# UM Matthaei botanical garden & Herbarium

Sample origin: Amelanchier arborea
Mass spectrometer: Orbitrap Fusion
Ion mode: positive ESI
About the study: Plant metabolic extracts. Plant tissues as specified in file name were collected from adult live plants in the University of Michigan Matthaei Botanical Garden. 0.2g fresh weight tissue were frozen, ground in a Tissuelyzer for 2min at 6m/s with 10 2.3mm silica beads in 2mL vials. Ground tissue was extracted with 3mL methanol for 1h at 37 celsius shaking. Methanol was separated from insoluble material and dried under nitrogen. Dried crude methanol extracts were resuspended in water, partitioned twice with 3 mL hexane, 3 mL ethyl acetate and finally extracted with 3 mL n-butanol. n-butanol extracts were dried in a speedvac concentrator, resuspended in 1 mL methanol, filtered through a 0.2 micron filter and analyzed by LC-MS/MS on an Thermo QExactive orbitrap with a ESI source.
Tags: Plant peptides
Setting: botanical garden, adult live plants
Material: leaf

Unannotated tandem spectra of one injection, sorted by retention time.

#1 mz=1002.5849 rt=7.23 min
• [567.2939, 9]
• [501.2846, 7]
• [495.2957, 18]
• [477.2845, 100]
• [459.2738, 99]
• [451.2690, 14]
• [403.2476, 14]
• [385.2368, 24]
• [367.2276, 13]
• [293.1746, 20]
• [267.1591, 57]
• [259.1546, 22]
• [219.1379, 21]
• [193.1220, 7]

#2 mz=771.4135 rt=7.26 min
• [771.4128, 100]
• [697.3416, 6]
• [679.3342, 11]
• [543.2789, 11]
• [469.2037, 25]
• [336.2621, 4]
• [335.2564, 5]
• [314.2764, 5]
• [313.2741, 5]
• [251.1250, 2]
• [193.1222, 2]
• [185.0773, 5]
• [184.0731, 41]
• [81.0706, 3]

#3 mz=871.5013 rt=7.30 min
• [871.4901, 77]
• [797.4213, 10]
• [593.2754, 100]
• [592.2685, 37]
• [577.6029, 3]
• [569.2902, 11]
• [543.2768, 8]
• [533.2544, 53]

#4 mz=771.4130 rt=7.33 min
• [771.4137, 81]
• [697.3412, 9]
• [679.3337, 12]
• [574.4934, 4]
• [543.2767, 8]
• [469.2031, 16]
• [336.2616, 9]
• [335.2577, 13]
• [314.2768, 9]
• [313.2736, 14]
• [261.2216, 5]
• [185.0769, 11]
• [184.0733, 100]
• [71.0860, 3]

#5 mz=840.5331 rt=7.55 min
• [614.4852, 13]
• [495.2951, 20]
• [477.2844, 100]
• [459.2736, 86]
• [451.2686, 12]
• [441.2626, 7]
• [403.2477, 13]
• [385.2369, 28]
• [367.2265, 17]
• [293.1746, 28]
• [267.1590, 41]
• [259.1539, 35]
• [219.1378, 41]
• [193.1222, 7]

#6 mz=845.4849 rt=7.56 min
• [845.4855, 100]
• [747.6761, 2]
• [665.6277, 3]
• [609.1331, 2]
• [577.7220, 2]
• [543.2769, 27]
• [374.9856, 2]
• [325.1984, 4]
• [313.6712, 2]
• [313.2739, 3]
• [185.0764, 3]
• [184.0734, 31]
• [154.9613, 2]
• [143.1019, 2]

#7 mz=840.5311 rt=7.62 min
• [495.2950, 18]
• [477.2844, 100]
• [459.2738, 87]
• [451.2690, 9]
• [403.2470, 11]
• [385.2370, 29]
• [367.2264, 17]
• [349.2160, 5]
• [293.1743, 22]
• [267.1588, 43]
• [259.1539, 28]
• [219.1379, 32]
• [193.1220, 8]
• [184.0733, 47]

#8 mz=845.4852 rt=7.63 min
• [845.4856, 100]
• [771.4213, 3]
• [665.6301, 3]
• [599.3386, 2]
• [543.2755, 17]
• [469.2036, 2]
• [376.2449, 2]
• [264.2221, 2]
• [234.1823, 2]
• [185.0763, 4]
• [184.0732, 30]
• [125.9714, 2]
• [95.0863, 2]

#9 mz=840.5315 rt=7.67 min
• [614.4851, 9]
• [495.2946, 22]
• [477.2843, 100]
• [459.2736, 85]
• [451.2674, 12]
• [403.2466, 13]
• [385.2367, 26]
• [367.2263, 18]
• [293.1740, 26]
• [267.1588, 38]
• [259.1539, 31]
• [219.1377, 35]
• [193.1220, 6]
• [184.0732, 37]

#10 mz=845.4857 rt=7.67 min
• [845.4863, 100]
• [771.4136, 4]
• [746.3605, 1]
• [665.6124, 1]
• [543.2776, 24]
• [469.2099, 1]
• [411.1950, 1]
• [325.1989, 3]
• [251.1247, 1]
• [193.1224, 2]
• [185.0763, 2]
• [184.0733, 13]
• [99.9959, 1]
• [95.0855, 1]

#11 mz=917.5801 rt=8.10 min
• [917.5721, 58]
• [885.5521, 43]
• [639.2817, 100]
• [621.2358, 9]
• [607.2547, 48]
• [606.2475, 16]
• [580.2661, 10]
• [579.2609, 70]
• [565.2438, 40]
• [552.2747, 38]
• [551.2659, 57]
• [547.2338, 12]
• [521.2549, 14]
• [503.2443, 25]

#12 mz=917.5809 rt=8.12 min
• [885.5513, 41]
• [799.5526, 10]
• [639.2819, 100]
• [621.2310, 8]
• [607.2550, 46]
• [606.2465, 17]
• [580.2698, 9]
• [579.2607, 71]
• [565.2443, 32]
• [552.2753, 34]
• [551.2659, 49]
• [547.2318, 9]
• [521.2551, 12]
• [503.2434, 24]
